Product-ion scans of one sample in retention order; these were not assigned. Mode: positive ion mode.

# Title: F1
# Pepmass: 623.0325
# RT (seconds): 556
mz        Rel. Int.
===================
289.9426  10
331.9541  13
351.9597  12
393.9692  29
413.9766  18
415.9744  20
455.9873  22
475.9927  25
477.9907  49
540.0054  100
541.0082  17
558.0159  39
620.7039  20
623.0312  97
END

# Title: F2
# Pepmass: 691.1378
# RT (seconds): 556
mz        Rel. Int.
===================
175.1535  5
223.0625  20
283.0269  6
285.0076  8
286.0099  5
299.0593  10
301.0595  9
355.0666  7
356.0566  7
357.0689  18
537.2709  5
575.4991  14
689.5061  8
691.1404  100
END

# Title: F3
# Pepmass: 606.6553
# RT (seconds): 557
mz        Rel. Int.
===================
268.2654  2
270.3196  3
282.2776  3
284.3287  3
296.3326  6
323.2981  2
323.3367  5
324.3299  4
340.3921  2
352.3912  6
590.6584  3
604.5569  3
604.6492  6
606.6530  100
END

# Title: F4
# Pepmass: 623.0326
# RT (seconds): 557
mz        Rel. Int.
===================
290.9312  8
331.9512  12
351.9611  8
393.9703  19
413.9755  15
415.9705  13
455.9878  20
475.9921  23
477.9897  38
540.0063  100
541.0071  12
558.0180  27
620.7045  14
623.0330  76
END

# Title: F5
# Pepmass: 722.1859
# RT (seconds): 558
mz        Rel. Int.
===================
167.0561  24
237.0821  55
238.0799  29
239.0796  30
301.0592  20
343.0167  18
356.0612  18
357.0690  27
358.0704  40
359.0232  29
621.4736  19
622.4812  24
719.4661  19
722.1902  100
END

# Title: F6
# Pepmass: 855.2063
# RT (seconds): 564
mz        Rel. Int.
===================
223.0640  8
283.0191  7
285.0080  7
299.0612  13
300.0635  7
301.0585  6
355.0696  22
356.0706  21
357.0682  19
359.0290  10
360.0288  8
361.0254  9
371.0998  7
855.2073  100
END

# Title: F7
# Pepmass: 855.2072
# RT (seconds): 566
mz        Rel. Int.
===================
223.0638  9
283.0193  6
299.0614  12
300.0640  8
301.0605  9
355.0703  26
356.0701  17
357.0675  19
359.0291  12
360.0268  7
361.0250  9
371.0994  6
373.0959  7
855.2056  100
END

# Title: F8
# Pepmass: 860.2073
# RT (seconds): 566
mz        Rel. Int.
===================
283.0187  100
284.0217  10
285.0414  5
575.4995  8
597.4925  7
856.1217  10
856.2076  54
857.2108  100
857.5153  10
858.2045  85
858.5497  5
860.2036  25
END

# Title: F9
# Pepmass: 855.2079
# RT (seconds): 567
mz        Rel. Int.
===================
223.0618  36
224.0642  15
283.0199  85
285.0158  13
299.0575  25
301.0595  16
355.0673  36
356.0674  16
357.0713  28
359.0238  21
360.0332  18
361.0246  16
431.0914  14
855.2076  100
END

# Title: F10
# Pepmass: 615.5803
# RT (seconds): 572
mz        Rel. Int.
===================
109.1023  7
145.1102  7
201.1702  6
262.2196  5
284.2669  7
285.0909  7
336.2424  6
338.3690  6
408.4454  7
570.4588  6
571.5041  9
612.4781  10
613.6023  9
615.5812  100
END

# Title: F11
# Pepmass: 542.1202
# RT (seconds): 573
mz        Rel. Int.
===================
167.0551  4
169.0522  1
256.2613  2
284.0588  1
284.2919  1
300.0588  3
301.0588  4
301.3275  2
302.0639  4
303.0550  1
311.2924  2
538.6182  6
539.6223  10
542.1204  100
END

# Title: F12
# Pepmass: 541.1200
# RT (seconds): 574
mz        Rel. Int.
===================
149.0449  1
167.0556  2
168.0561  1
169.0536  1
283.0477  1
299.0624  3
300.0611  3
300.3268  1
301.0605  4
302.0602  2
346.9751  1
537.6159  6
538.6188  13
541.1203  100
END

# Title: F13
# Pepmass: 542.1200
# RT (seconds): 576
mz        Rel. Int.
===================
167.0557  4
168.0517  5
225.0521  4
256.2657  11
283.2637  5
284.2931  4
300.3283  6
301.0643  5
302.0624  4
311.2914  6
538.6205  24
539.6177  22
540.5256  6
542.1226  100
END

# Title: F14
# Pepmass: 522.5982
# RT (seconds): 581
mz        Rel. Int.
===================
97.0992   5
240.2364  5
267.2549  9
268.3001  10
270.3168  8
272.2866  6
282.3004  13
296.3318  7
328.3542  11
336.3684  9
356.3908  5
357.4028  8
520.5867  11
522.5937  100
END

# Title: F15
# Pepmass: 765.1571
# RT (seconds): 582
mz        Rel. Int.
===================
223.0661  8
224.0646  8
225.0556  14
227.0421  5
299.0602  12
301.0584  7
355.0688  12
356.0697  21
357.0722  15
358.0667  7
371.1012  6
372.1134  5
431.0834  6
765.1561  100
END

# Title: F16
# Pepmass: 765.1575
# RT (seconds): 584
mz        Rel. Int.
===================
223.0632  30
225.0431  13
225.0618  10
285.0144  13
299.0632  22
300.0667  15
301.0687  11
303.0248  8
355.0674  27
356.0723  20
357.0697  15
371.1046  9
373.0876  17
765.1548  100
END

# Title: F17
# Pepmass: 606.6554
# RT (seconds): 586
mz        Rel. Int.
===================
109.1045  3
267.2727  4
282.3233  3
284.3323  3
296.3358  6
323.3362  4
326.3832  3
352.4230  3
561.5173  3
590.6597  5
591.6268  2
604.6277  3
604.6683  6
606.6537  100
END

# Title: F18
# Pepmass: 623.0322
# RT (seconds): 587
mz        Rel. Int.
===================
290.9230  8
300.3260  25
331.9515  12
351.9602  9
393.9684  20
413.9719  11
415.9725  17
455.9873  23
475.9911  25
477.9904  31
540.0051  100
558.0170  41
620.7093  30
623.0315  73
END

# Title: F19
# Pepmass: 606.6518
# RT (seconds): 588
mz        Rel. Int.
===================
123.1151  4
135.0807  3
142.1694  3
267.2687  7
296.3347  6
312.3672  3
323.3272  9
328.3606  3
338.3721  4
340.4006  3
352.3936  7
370.3694  3
590.6311  5
606.6558  100
END

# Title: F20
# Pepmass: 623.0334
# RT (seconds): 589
mz        Rel. Int.
===================
300.3257  15
331.9498  12
393.9703  15
413.9807  9
415.9781  13
455.9869  11
457.9781  10
475.9949  21
477.9882  31
540.0051  100
541.0039  11
558.0137  22
620.7054  23
623.0359  64
END

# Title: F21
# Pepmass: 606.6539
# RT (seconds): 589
mz        Rel. Int.
===================
179.0973  3
282.3122  3
296.3351  3
310.3208  3
323.3334  4
340.4044  3
352.3885  5
462.2070  2
559.4929  3
590.6287  7
590.6833  3
604.6177  3
604.6494  4
606.6541  100
END

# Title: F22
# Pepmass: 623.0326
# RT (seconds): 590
mz        Rel. Int.
===================
300.3283  29
331.9533  19
351.9589  14
353.9518  14
393.9727  34
413.9756  34
455.9875  26
475.9910  32
477.9867  61
540.0034  98
541.0087  13
558.0125  30
620.7047  50
623.0333  100
END

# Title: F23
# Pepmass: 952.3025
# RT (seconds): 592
mz        Rel. Int.
===================
225.0464  16
239.0998  23
299.0602  32
355.0694  100
356.0726  30
359.0271  27
371.1009  32
429.0864  43
433.0801  22
446.1196  17
467.1035  28
469.1044  27
541.1179  73
543.1154  37
END

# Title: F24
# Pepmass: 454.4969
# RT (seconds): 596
mz        Rel. Int.
===================
222.0880  4
282.3184  12
284.3240  7
300.3248  100
301.3308  16
338.3730  5
354.3665  4
356.3836  5
452.5157  56
END

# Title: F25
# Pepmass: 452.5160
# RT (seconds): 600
mz        Rel. Int.
===================
119.0796  5
172.1201  4
191.0290  5
198.2187  5
200.2417  8
284.3329  7
300.3262  56
301.3344  9
328.3465  4
352.0800  4
356.3861  20
357.3942  5
450.4716  5
452.5170  100
END

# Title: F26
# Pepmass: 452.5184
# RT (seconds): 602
mz        Rel. Int.
===================
282.3181  5
300.3241  67
301.3299  10
310.3472  8
356.3924  12
367.0151  5
450.3975  4
452.5153  100
END

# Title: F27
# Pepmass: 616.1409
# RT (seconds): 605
mz        Rel. Int.
===================
167.0557  33
239.0955  52
240.0989  30
241.0930  35
242.0933  27
285.0097  27
286.0136  28
287.0091  36
301.0598  40
356.0720  42
357.0702  57
358.0668  44
359.0648  35
616.1421  100
END

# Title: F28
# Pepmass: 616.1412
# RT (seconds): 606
mz        Rel. Int.
===================
167.0569  86
169.0501  43
239.0961  62
240.0948  65
241.0899  77
285.0128  53
287.0110  87
299.0672  51
301.0612  65
356.0687  59
357.0666  100
358.0699  70
359.0609  32
616.1431  58
END

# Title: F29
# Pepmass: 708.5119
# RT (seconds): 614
mz        Rel. Int.
===================
439.2026  16
495.2650  100
496.2675  30
497.2766  7
551.3280  96
552.3329  41
553.3428  5
607.3903  81
608.3926  41
609.4022  10
663.4536  38
664.4594  24
END

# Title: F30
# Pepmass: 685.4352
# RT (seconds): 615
mz        Rel. Int.
===================
685.4362  100
END

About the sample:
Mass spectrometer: maXis
Method: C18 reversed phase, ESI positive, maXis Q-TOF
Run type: blank
Data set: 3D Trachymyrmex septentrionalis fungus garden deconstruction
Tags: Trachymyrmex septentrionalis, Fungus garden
